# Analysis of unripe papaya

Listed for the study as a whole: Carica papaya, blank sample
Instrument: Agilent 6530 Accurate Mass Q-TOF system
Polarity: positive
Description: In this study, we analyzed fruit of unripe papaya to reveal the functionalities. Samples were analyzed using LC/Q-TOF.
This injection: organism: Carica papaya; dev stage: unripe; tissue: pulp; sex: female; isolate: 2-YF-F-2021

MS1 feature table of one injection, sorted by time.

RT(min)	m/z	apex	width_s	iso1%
2.10	330.135	3.1e3	7	-
2.10	186.968	1.7e3	11	-
2.10	182.095	1.6e3	3	-
2.10	409.086	1.5e3	5	-
2.10	375.110	1.4e3	5	-
2.11	199.025	2.2e3	4	-
2.11	308.139	1.9e3	1	-
2.11	249.107	1.9e3	2	-
2.11	465.060	1.5e3	8	-
2.11	292.095	1.5e3	2	-
2.11	513.023	2.1e3	8	-
2.11	209.127	1.5e3	9	-
2.11	174.969	1.4e3	4	-
2.12	143.022	3.4e3	5	-
2.12	191.038	3.1e3	11	-
2.12	445.078	2.3e3	6	-
2.12	215.058	1.7e3	3	-
2.12	263.062	3.2e3	1	-
2.12	304.080	1.8e3	8	-
2.13	199.099	1.6e3	4	-
2.13	250.046	1.5e3	4	-
2.13	319.289	1.4e3	2	-
2.13	256.080	4.1e3	6	-
2.13	290.580	1.9e3	2	-
2.13	238.036	1.8e3	3	-
2.13	298.137	1.7e3	5	-
2.14	206.100	2.5e3	5	-
2.14	143.026	3.4e3	2	-
2.14	207.053	3.3e3	8	-
2.14	129.053	2.1e3	2	-
2.14	326.110	2.0e3	2	-
2.14	113.532	1.6e3	7	-
2.15	193.064	4.9e3	5	-
2.15	124.033	2.1e3	7	-
2.15	338.309	1.7e3	3	-
2.15	151.076	1.6e3	4	-
2.15	413.105	1.4e3	6	-
2.15	232.122	1.7e3	4	-
2.15	203.105	1.5e3	2	-
2.16	219.098	2.1e3	2	-
2.16	483.069	2.0e3	10	-
2.16	131.045	1.7e3	6	-
2.16	301.009	3.6e3	7	-
2.16	134.074	3.6e3	4	-
2.16	280.994	2.8e3	8	-
2.16	290.575	2.0e3	3	-
2.16	189.038	5.0e3	9	-
2.16	289.135	3.9e3	3	-
2.16	118.121	2.0e3	4	-
2.16	312.069	1.9e3	5	-
2.16	233.982	1.6e3	8	-
2.16	268.120	1.5e3	2	-
2.16	199.096	1.4e3	6	-
2.17	310.123	4.5e3	5	-
2.17	128.064	2.6e3	3	-
2.17	263.156	2.4e3	5	-
2.17	306.074	2.0e3	4	-
2.17	114.053	2.0e3	10	-
2.17	276.002	1.6e3	1	-
2.17	216.977	1.5e3	4	-
2.17	394.178	1.9e3	5	-
2.18	128.068	2.3e3	3	-
2.18	219.093	1.6e3	2	-
2.18	199.020	1.6e3	2	-
2.18	251.043	1.4e3	4	-
2.18	332.960	2.5e3	9	-
2.18	325.035	1.7e3	2	-
2.18	174.968	1.6e3	6	-
2.18	238.036	1.5e3	2	-
2.19	143.025	3.5e3	5	-
2.19	497.046	2.6e3	11	-
2.19	122.537	2.0e3	6	-
2.19	298.133	1.6e3	2	-
2.19	205.045	2.2e3	3	-
2.19	178.106	2.0e3	4	-
2.19	281.066	1.9e3	2	-
2.19	225.065	1.4e3	4	-
2.19	266.252	2.0e3	4	-
2.19	247.042	1.7e3	2	-
2.19	157.013	1.7e3	5	-
2.19	122.963	1.5e3	6	-
2.19	149.952	1.4e3	7	-
2.20	205.115	3.3e3	4	-
2.20	265.023	2.8e3	5	-
2.20	190.108	1.8e3	3	-
2.20	243.076	1.7e3	1	-
2.20	158.001	1.5e3	4	-
2.21	110.009	4.1e3	8	-
2.21	367.168	4.0e3	6	-
2.21	250.048	2.0e3	4	-
2.21	129.017	1.7e3	1	-
2.21	268.123	1.4e3	2	-
2.21	224.080	4.7e3	5	-
2.21	132.102	4.4e3	4	-
2.21	158.968	3.0e3	5	-
2.21	128.068	1.7e3	4	-
2.21	482.073	1.6e3	2	-
2.21	187.105	1.5e3	3	-
2.21	151.034	1.9e3	9	-
2.22	233.047	1.9e3	10	-
2.23	259.094	2.2e3	2	-
2.23	168.053	1.7e3	9	-
2.24	136.061	3.8e3	4	-
2.24	184.067	2.0e3	1	-
2.24	211.078	1.7e3	3	-
2.24	381.075	1.6e3	1	-
2.24	394.174	1.4e3	2	-
2.25	246.141	3.0e3	3	-
2.25	288.064	2.0e3	2	-
2.25	128.036	1.6e3	3	-
2.25	268.091	3.4e3	1	-
2.25	339.059	3.2e3	14	-
2.25	517.122	2.4e3	6	34
2.25	173.091	2.4e3	3	-
2.25	353.042	2.3e3	4	-
2.25	233.054	2.1e3	3	-
2.25	325.112	2.0e3	2	-
2.25	364.117	1.7e3	1	-
2.25	502.114	1.7e3	4	-
2.26	73.085	3.5e3	3	-
2.26	388.607	3.3e3	2	-
2.26	234.129	3.1e3	2	-
2.26	254.967	2.3e3	2	-
2.26	193.130	1.7e3	4	-
2.26	190.118	1.7e3	5	-
2.26	240.072	4.5e3	4	-
2.26	238.090	4.5e3	2	-
2.26	176.095	4.2e3	2	-
2.26	342.137	3.8e3	6	-
2.26	141.018	3.6e3	3	-
2.26	152.054	3.5e3	3	-
2.26	613.154	2.8e3	5	34
2.26	210.065	2.6e3	2	-
2.26	352.163	2.6e3	2	-
2.26	160.030	2.4e3	2	-
2.26	217.021	2.2e3	7	-
2.26	281.274	2.0e3	3	-
2.26	290.129	1.8e3	2	-
2.26	168.017	1.8e3	3	-
2.26	324.006	1.7e3	2	-
2.26	469.137	1.7e3	4	-
2.26	258.132	1.5e3	5	-
2.26	218.136	5.0e3	3	-
2.26	351.172	5.0e3	6	-
2.26	294.119	4.7e3	4	-
2.26	408.195	3.7e3	5	-
2.26	148.061	3.6e3	10	-
2.26	446.149	3.2e3	3	-
2.26	144.100	3.0e3	4	-
2.26	220.109	2.3e3	2	-
2.26	148.093	2.3e3	6	-
2.26	231.129	2.2e3	2	-
2.26	435.033	2.0e3	2	-
2.26	487.062	1.9e3	7	-
2.26	241.079	1.6e3	4	-
2.26	283.137	1.4e3	1	-
2.27	139.050	4.4e3	5	-
2.27	247.117	4.3e3	3	-
2.27	381.182	3.7e3	3	-
2.27	179.048	3.6e3	4	-
2.27	172.096	2.8e3	5	-
2.27	320.089	2.7e3	3	-
2.27	379.103	2.3e3	5	-
2.27	146.033	2.3e3	2	-
2.27	129.017	1.9e3	11	-
2.28	322.968	5.0e3	2	-
2.28	219.097	3.8e3	3	-
2.28	428.172	2.0e3	5	-
2.28	364.194	1.5e3	3	-
2.29	232.118	5.1e3	5	-
2.29	264.120	3.8e3	1	-
2.29	446.156	3.0e3	2	24
2.29	395.165	2.4e3	6	40
2.29	613.162	2.4e3	2	-
2.29	349.158	1.9e3	2	-
2.29	169.536	1.5e3	3	-
2.29	307.586	3.5e3	3	-
2.29	425.041	2.9e3	5	-
2.29	352.167	2.2e3	2	-
2.29	263.021	1.8e3	1	-
2.29	441.024	1.8e3	3	-
2.29	134.071	1.6e3	3	-
2.29	155.081	1.5e3	2	-
2.29	377.010	1.4e3	7	-
2.29	268.103	5.2e3	4	-
2.29	123.012	3.7e3	13	-
2.29	338.158	3.3e3	4	-
2.29	330.060	2.6e3	5	-
2.29	236.114	1.6e3	5	-
2.30	322.972	5.1e3	6	-
2.30	131.005	3.1e3	3	-
2.30	472.131	2.2e3	1	-
2.30	323.147	2.0e3	3	-
2.30	471.143	5.0e3	2	-
2.30	290.081	1.5e3	2	-
2.30	231.985	1.4e3	5	-
2.31	471.085	4.9e3	3	-
2.31	292.021	4.5e3	7	-
2.31	325.117	1.6e3	4	-
2.31	300.124	1.5e3	3	-
2.31	123.052	1.5e3	4	-
2.31	277.974	4.0e3	2	-
2.31	338.066	3.3e3	9	-
2.31	277.034	2.1e3	4	-
2.31	143.036	2.0e3	3	-
2.31	278.112	1.6e3	3	-
2.31	151.035	1.4e3	2	-
2.31	207.060	1.8e3	7	-
2.32	160.033	2.5e3	3	-
2.32	441.018	1.7e3	3	-
2.32	204.998	1.4e3	3	-
2.32	203.053	3.6e3	4	-
2.32	368.005	3.3e3	10	-
2.32	131.003	3.1e3	3	-
2.32	192.055	2.8e3	2	21
2.32	200.042	2.7e3	7	-
2.33	248.113	4.2e3	5	-
2.33	301.011	1.8e3	4	-
2.33	128.035	1.4e3	3	-
2.33	332.961	1.4e3	5	-
2.33	215.048	1.4e3	2	-
2.33	332.965	1.4e3	2	-
2.34	219.026	3.6e3	3	-
2.34	203.005	3.4e3	5	-
2.34	184.072	2.0e3	15	-
2.34	183.050	1.7e3	2	-
2.34	157.010	1.7e3	7	-
2.34	169.035	4.3e3	7	-
2.34	435.031	2.3e3	11	-
2.34	310.121	2.3e3	1	-
2.34	207.057	1.9e3	3	-
2.35	263.132	2.6e3	1	-
2.35	216.121	2.6e3	1	-
2.35	353.041	1.9e3	12	-
2.35	143.033	1.6e3	1	-
2.35	126.040	1.5e3	3	-
2.35	220.082	1.4e3	3	-
2.35	241.973	3.0e3	2	-
2.35	263.014	2.4e3	2	-
2.35	146.033	1.7e3	2	-
2.36	172.977	4.3e3	6	-
2.36	128.953	1.5e3	9	-
2.36	277.974	3.1e3	2	-
2.36	388.114	1.8e3	1	-
2.36	99.043	1.4e3	20	-
2.36	192.060	1.4e3	2	-
2.36	437.036	1.6e3	5	39
2.36	186.076	1.4e3	6	-
2.37	216.125	1.6e3	6	-
2.37	215.045	1.5e3	4	-
2.38	437.040	1.6e3	10	-
2.38	307.082	3.4e3	2	-
2.38	349.063	3.2e3	8	-
2.38	368.002	1.8e3	2	-
2.38	97.031	1.4e3	3	-
2.39	381.012	2.2e3	8	-
2.39	169.989	2.2e3	6	-
2.39	227.040	2.0e3	6	-
2.39	263.133	2.2e3	2	-
2.39	143.036	1.8e3	3	-
2.39	151.041	1.6e3	2	-
2.39	388.110	1.4e3	4	-
2.39	69.035	1.4e3	15	-
2.40	263.014	2.5e3	1	-
2.40	318.997	2.1e3	8	-
2.40	277.972	2.5e3	5	-
2.41	267.124	2.1e3	3	-
2.41	259.091	1.8e3	2	-
2.41	242.089	5.3e3	5	-
2.41	409.183	1.5e3	4	-
2.41	256.108	5.2e3	5	-
2.41	172.975	3.5e3	2	-
2.41	144.065	1.8e3	8	-
2.41	157.010	1.4e3	3	-
2.42	189.038	4.1e3	4	-
2.42	248.112	2.5e3	5	-
2.42	275.097	2.0e3	7	-
2.42	301.014	1.5e3	2	-
2.43	470.149	3.1e3	3	-
2.43	310.121	1.8e3	8	-
2.43	259.097	1.7e3	3	-
2.43	238.083	1.5e3	2	-
2.43	128.954	1.5e3	4	-
2.43	146.032	1.9e3	3	-
2.43	254.969	3.8e3	4	24
2.43	97.029	1.6e3	7	-
2.43	215.051	1.5e3	3	-
2.44	224.083	4.7e3	12	-
2.44	152.021	3.7e3	13	-
2.44	207.055	2.1e3	4	-
2.44	126.041	1.7e3	11	-
2.44	198.026	4.1e3	13	-
2.44	471.091	2.3e3	5	-
2.44	263.132	1.7e3	1	-
2.44	129.013	1.7e3	2	-
2.45	227.146	3.2e3	2	-
2.45	189.121	1.4e3	9	-
2.45	230.996	1.4e3	3	-
2.45	217.022	1.5e3	11	-
2.46	294.105	1.7e3	5	-
2.46	110.010	2.8e3	10	-
2.46	219.026	2.7e3	10	-
2.46	151.040	2.1e3	2	-
2.46	200.127	1.6e3	8	-
2.47	169.037	4.1e3	10	22
2.47	160.033	2.2e3	4	-
2.47	388.993	2.1e3	12	-
2.47	296.117	1.8e3	2	-
2.47	259.092	1.8e3	3	-
2.48	277.975	1.8e3	2	-
2.48	126.969	1.7e3	13	-
2.48	172.977	4.0e3	9	-
2.48	113.964	3.2e3	24	-
2.48	307.078	2.2e3	2	-
2.48	215.043	1.7e3	2	-
2.48	369.009	4.5e3	2	-
2.48	322.967	3.7e3	2	-
2.48	471.083	2.5e3	4	-
2.48	143.034	2.0e3	8	-
2.48	82.015	1.4e3	19	-
2.49	321.961	4.1e3	2	-
2.49	224.079	4.1e3	2	-
2.49	154.010	3.0e3	6	-
2.49	277.100	2.5e3	2	-
2.49	339.055	2.3e3	2	-
2.49	263.014	1.9e3	5	21
2.49	157.008	1.7e3	8	-
2.50	203.054	4.8e3	13	-
2.50	307.000	3.6e3	3	-
2.50	277.105	2.7e3	2	-
2.50	435.037	2.0e3	2	-
2.50	425.042	1.5e3	3	-
2.50	221.068	1.5e3	1	-
2.50	242.086	4.3e3	6	-
2.50	123.011	2.3e3	4	-
2.50	435.026	1.9e3	2	-
2.50	168.050	1.6e3	2	-
2.50	360.146	1.5e3	2	-
2.51	219.027	2.4e3	8	-
2.51	248.111	2.2e3	1	-
2.51	174.078	1.6e3	4	-
2.51	303.020	3.2e3	8	-
2.51	207.053	1.7e3	7	-
2.51	203.004	3.9e3	19	-
2.51	254.969	2.8e3	7	-
2.51	186.075	1.7e3	9	-
2.51	162.075	1.7e3	6	-
2.51	294.110	1.7e3	6	-
2.52	224.084	4.4e3	2	-
2.52	189.041	4.5e3	2	-
2.52	349.065	1.4e3	2	-
2.53	152.023	3.9e3	2	-
2.53	261.070	3.2e3	8	-
2.53	163.062	2.8e3	6	-
2.53	177.025	3.4e3	3	-
2.53	267.125	1.9e3	4	-
2.53	250.124	2.0e3	1	-
2.54	113.965	3.2e3	4	-
2.54	115.039	1.8e3	6	-
2.54	189.037	4.5e3	3	-
2.54	144.065	1.8e3	16	-
2.55	150.059	4.4e3	8	-
2.55	163.060	2.8e3	7	-
2.55	259.091	1.6e3	4	-
2.55	227.145	1.5e3	3	-
2.55	214.003	1.4e3	1	-
2.55	158.970	3.0e3	2	-
2.55	151.039	2.2e3	2	-
2.55	221.065	2.0e3	13	-
2.55	249.043	1.7e3	2	-
2.56	189.040	4.6e3	9	-
2.56	312.114	3.1e3	3	-
2.56	172.979	2.7e3	4	-
2.56	267.130	1.6e3	2	-
2.57	224.081	4.0e3	10	-
2.57	158.000	1.6e3	6	-
2.57	250.129	1.6e3	6	-
2.57	113.965	2.4e3	13	-
2.57	149.953	1.6e3	4	-
2.57	200.129	1.5e3	2	-
2.58	274.095	4.2e3	2	-
2.58	277.034	2.2e3	11	-
2.58	130.085	1.9e3	3	-
2.58	139.049	1.7e3	2	-
2.59	309.130	4.8e3	2	-
2.59	169.991	1.7e3	3	-
2.59	263.016	1.6e3	2	-
2.59	130.967	1.5e3	3	-
2.59	227.149	1.6e3	3	-
2.60	241.977	2.8e3	4	-
2.60	296.121	1.7e3	5	-
2.60	122.964	1.8e3	18	-
2.60	274.093	4.5e3	3	16
2.61	360.152	1.5e3	6	-
2.61	151.044	2.5e3	8	-
2.61	470.141	2.3e3	3	32
2.61	249.048	2.3e3	7	-
2.61	227.041	1.7e3	4	-
2.62	277.101	2.2e3	12	-
2.62	152.032	1.9e3	6	-
